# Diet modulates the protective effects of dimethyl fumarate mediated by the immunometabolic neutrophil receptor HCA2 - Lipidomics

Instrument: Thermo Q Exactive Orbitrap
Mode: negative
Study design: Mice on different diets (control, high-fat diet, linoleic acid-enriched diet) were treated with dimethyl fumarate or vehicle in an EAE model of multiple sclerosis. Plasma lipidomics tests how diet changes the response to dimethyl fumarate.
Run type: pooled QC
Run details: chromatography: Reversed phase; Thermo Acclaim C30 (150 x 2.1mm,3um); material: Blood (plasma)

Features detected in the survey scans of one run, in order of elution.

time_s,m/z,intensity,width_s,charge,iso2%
616,2410.729,1.3e5,19,-,-
619,1756.171,7.2e5,22,-,-
619,1758.167,5.9e5,19,1,-
619,1650.179,5.8e5,19,1,-
619,1798.143,4.8e5,18,-,-
619,2396.724,2.5e5,41,-,-
619,1558.115,2.3e5,31,-,-
623,2514.721,4.9e5,15,1,42
623,877.646,4.9e5,15,-,-
623,2447.741,4.8e5,15,-,-
623,1677.186,4.5e5,11,-,-
623,869.569,4.0e5,15,-,-
623,1746.158,3.4e5,19,1,-
623,2471.749,3.2e5,15,1,-
623,2541.736,2.5e5,19,1,56
623,1572.153,1.9e5,25,-,-
623,2505.715,1.4e5,22,-,-
623,845.599,1.1e5,22,-,-
627,1512.120,8.3e5,11,-,-
627,836.583,7.8e5,15,1,-
627,801.615,7.7e5,15,-,-
627,728.560,7.6e5,19,1,-
627,864.613,7.6e5,19,1,-
627,773.536,7.6e5,15,-,-
627,1562.134,5.3e5,15,1,-
627,955.555,4.5e5,19,-,-
627,1656.145,3.5e5,28,-,-
627,2422.739,3.3e5,22,-,-
627,2449.741,2.5e5,22,-,-
627,1008.544,2.0e5,23,-,-
630,1647.148,7.0e5,15,1,-
630,2465.731,4.5e5,26,1,-
630,1574.171,4.0e5,22,-,-
630,1603.168,3.9e5,34,1,-
630,2365.702,3.9e5,11,1,-
630,1548.155,3.6e5,19,-,-
630,2347.722,3.5e5,15,1,-
630,2407.723,2.8e5,34,1,-
630,2368.719,2.6e5,15,-,-
630,950.507,2.5e5,15,-,-
634,796.547,7.1e5,19,-,-
634,438.098,6.8e5,22,-,-
634,1578.165,6.7e5,19,1,-
634,1556.131,4.6e5,15,-,-
634,281.249,3.5e5,15,-,-
634,2345.705,3.3e5,15,-,-
638,821.566,6.4e5,19,1,-
638,2459.694,4.3e5,15,-,-
638,1646.151,2.2e5,15,-,-
638,2341.712,1.8e5,15,-,-
642,2417.720,8.8e5,15,1,-
642,900.568,7.7e5,11,-,-
642,740.525,7.3e5,15,-,-
642,812.543,2.1e5,15,-,-
646,2442.728,5.6e5,21,1,-
646,2467.734,4.9e5,29,1,-
646,834.602,4.8e5,18,-,-
646,1629.184,2.2e5,21,-,-
649,1600.128,5.3e5,13,1,-
649,2517.753,5.0e5,17,1,-
649,808.551,4.3e5,17,1,-
649,1572.529,3.0e5,10,-,-
649,741.592,2.7e5,13,-,-
649,1625.193,1.3e5,17,-,-
649,272.313,1.1e5,17,-,-
652,898.618,8.6e5,20,1,-
652,1678.203,7.9e5,13,1,55
652,871.577,7.7e5,17,-,-
652,795.517,6.5e5,13,-,-
652,1610.136,5.4e5,13,1,-
652,274.981,4.5e5,13,-,-
652,855.241,4.2e5,13,-,-
652,2501.785,4.1e5,13,1,-
652,275.092,3.8e5,13,-,-
652,2499.773,3.4e5,13,-,-
652,1649.196,3.3e5,13,-,-
652,274.869,3.2e5,13,-,-
652,854.924,2.2e5,13,-,-
652,896.603,2.2e5,13,-,-
652,984.554,1.8e5,13,-,-
652,2409.720,1.8e5,44,-,-
655,936.599,4.5e5,17,1,-
655,700.529,4.4e5,20,1,-
655,1657.164,3.1e5,13,-,-
655,2463.752,2.6e5,13,-,-
659,2612.749,4.7e5,13,-,-
659,2609.734,4.5e5,13,1,-
659,2587.738,1.8e5,17,-,-
662,1776.156,6.1e5,10,-,-
662,840.609,4.3e5,31,-,-
662,2484.755,4.0e5,21,-,-
666,1639.239,4.5e5,17,-,-
666,976.527,3.8e5,33,1,-
669,1606.157,9.0e5,17,1,83
669,267.092,8.7e5,14,-,-
669,266.869,7.5e5,14,3,-
669,829.961,7.2e5,19,2,-
669,2376.756,6.5e5,14,1,47
669,774.546,5.3e5,17,1,-
669,831.208,4.9e5,16,2,-
669,1502.117,4.9e5,14,1,-
669,279.233,4.6e5,17,-,-
669,404.298,3.7e5,14,-,-
669,404.047,3.5e5,14,2,-
669,2415.782,3.0e5,16,-,-
669,831.252,3.0e5,19,-,-
669,266.972,2.7e5,14,-,-
669,699.496,2.7e5,23,-,-
669,283.264,2.4e5,21,-,-
669,267.314,1.8e5,14,-,-
673,847.584,7.1e5,26,1,-
673,584.525,6.7e5,14,-,-
673,1633.188,3.5e5,17,1,-
673,2418.762,3.2e5,17,-,-
673,2392.747,3.1e5,23,1,-
673,1129.592,3.1e5,23,-,-
673,872.605,3.0e5,13,-,-
673,1762.117,2.3e5,17,1,-
673,912.531,2.2e5,19,-,-
673,274.534,1.6e5,16,-,-
676,581.526,5.0e5,9,-,-
676,1528.128,3.4e5,23,-,-
676,736.526,3.3e5,12,-,-
676,960.550,2.7e5,26,-,-
676,944.571,2.6e5,26,-,-
676,274.646,1.2e5,16,-,-
679,862.597,9.0e5,16,-,-
679,2537.736,7.2e5,20,1,101
679,850.563,6.9e5,12,1,-
679,792.557,5.2e5,16,1,-
679,912.593,5.1e5,33,1,-
679,838.557,3.3e5,36,-,-
679,758.536,3.1e5,13,1,-
679,827.564,2.8e5,23,-,-
679,1605.193,2.4e5,13,-,-
682,1649.160,7.3e5,17,1,69
682,1688.096,5.3e5,14,1,55
682,1391.929,3.5e5,13,-,-
682,1701.161,1.5e5,17,1,-
685,1820.146,7.9e5,16,1,51
685,931.553,6.2e5,16,1,-
685,902.518,6.0e5,14,1,-
685,2607.734,2.5e5,17,1,-
685,2605.723,2.2e5,16,-,-
685,793.622,2.0e5,16,-,-
685,784.554,1.9e5,14,-,-
685,1743.136,1.8e5,16,-,-
685,2674.711,1.7e5,16,1,-
685,1766.180,9.9e4,16,-,-
689,854.647,7.3e5,16,1,-
689,361.164,4.5e5,132,-,-
689,876.538,3.8e5,14,1,-
689,1888.132,3.6e5,16,1,71
689,970.505,2.3e5,14,-,-
689,1956.121,2.3e5,14,1,-
689,815.633,2.1e5,14,-,-
689,980.585,2.0e5,17,-,-
689,1028.538,1.3e5,17,-,-
689,890.551,1.2e5,14,-,-
689,1726.143,1.1e5,14,1,-
689,1769.148,1.1e5,16,-,-
689,1844.156,1.0e5,20,1,-
689,1480.889,8.5e4,17,-,-
693,1102.543,7.7e5,17,1,-
693,956.540,2.2e5,14,-,-
693,1044.514,2.1e5,16,-,-
693,872.564,2.1e5,20,-,-
693,990.573,2.1e5,14,-,-
693,1776.161,1.3e5,23,1,-
693,1096.525,9.6e4,14,-,-
696,762.567,8.3e5,20,1,-
696,792.579,7.1e5,16,1,-
696,879.662,5.8e5,16,-,-
696,789.616,5.1e5,16,1,-
696,1597.125,3.2e5,20,-,-
696,780.593,3.1e5,16,-,-
696,908.598,2.9e5,13,-,-
696,1618.944,2.8e5,13,1,-
696,1626.207,1.5e5,36,1,-
699,1734.189,7.5e5,13,1,-
699,878.516,6.5e5,12,-,-
699,1528.132,6.3e5,12,1,-
699,1084.572,5.5e5,26,1,-
699,1802.178,4.1e5,13,1,-
699,1870.166,1.9e5,23,1,-
699,934.617,1.9e5,17,-,-
702,894.623,9.4e5,17,1,19
702,1784.204,8.1e5,13,1,79
702,814.599,5.9e5,19,1,-
702,870.580,5.3e5,17,1,-
702,1646.133,5.2e5,13,1,-
702,1711.193,5.1e5,26,1,-
702,1654.211,5.0e5,13,1,62
702,1622.133,4.3e5,13,1,-
702,1852.191,3.5e5,13,1,75
702,724.531,2.6e5,17,-,-
702,1676.222,2.6e5,13,1,76
702,1778.176,2.5e5,49,1,-
702,962.611,2.3e5,20,-,-
702,897.597,1.9e5,20,-,-
